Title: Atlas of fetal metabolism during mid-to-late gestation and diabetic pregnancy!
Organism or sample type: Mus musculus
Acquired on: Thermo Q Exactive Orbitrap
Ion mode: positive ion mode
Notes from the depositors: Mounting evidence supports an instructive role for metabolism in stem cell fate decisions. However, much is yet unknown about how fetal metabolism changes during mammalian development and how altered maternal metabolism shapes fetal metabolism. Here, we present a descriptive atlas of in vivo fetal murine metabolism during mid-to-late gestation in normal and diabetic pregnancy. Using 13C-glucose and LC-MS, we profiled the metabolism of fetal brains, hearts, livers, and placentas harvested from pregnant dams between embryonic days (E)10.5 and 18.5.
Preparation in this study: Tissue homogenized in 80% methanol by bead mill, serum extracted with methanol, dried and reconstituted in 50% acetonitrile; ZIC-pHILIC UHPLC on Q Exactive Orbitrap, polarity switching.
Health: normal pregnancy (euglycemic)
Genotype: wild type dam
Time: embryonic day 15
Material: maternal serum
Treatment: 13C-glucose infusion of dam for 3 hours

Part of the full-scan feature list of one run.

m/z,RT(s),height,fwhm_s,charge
476.7958,1106,6.4e3,144,-
948.6861,1106,5.4e3,29,-
786.7305,1106,4.6e3,18,-
212.0629,1109,2.6e4,29,-
412.8214,1109,1.2e4,133,-
478.7929,1109,9.6e3,108,-
602.7921,1109,7.0e3,126,-
802.7058,1109,6.2e3,50,-
646.7616,1109,6.2e3,61,-
492.7713,1109,5.4e3,58,-
185.0917,1109,4.7e3,97,-
110.0602,1109,4.2e3,25,-
290.8832,1113,4.9e4,197,-
542.8552,1113,2.3e4,186,-
268.9013,1113,1.5e4,197,-
344.8540,1113,1.2e4,118,-
564.8370,1113,1.0e4,182,-
516.8420,1113,9.5e3,143,-
764.7489,1113,9.4e3,111,-
458.8719,1113,8.8e3,183,-
410.8263,1113,8.5e3,101,-
686.7746,1113,5.7e3,64,-
89.0713,1113,4.5e3,29,-
143.0700,1113,4.1e3,43,-
518.8108,1117,1.2e4,126,-
360.8277,1117,7.4e3,89,-
726.7930,1117,7.1e3,111,-
540.7928,1117,5.4e3,68,-
302.9009,1117,4.4e3,32,-
396.8729,1120,3.1e4,197,-
144.9087,1120,9.9e3,47,-
560.8275,1120,7.1e3,97,-
282.8799,1120,5.8e3,93,-
171.0883,1120,5.0e3,72,-
212.0838,1124,2.0e4,96,-
304.8617,1124,9.8e3,133,-
456.8105,1124,9.7e3,186,-
117.0659,1124,5.3e3,237,-
212.1042,1127,2.0e4,151,-
212.9112,1127,5.6e3,82,-
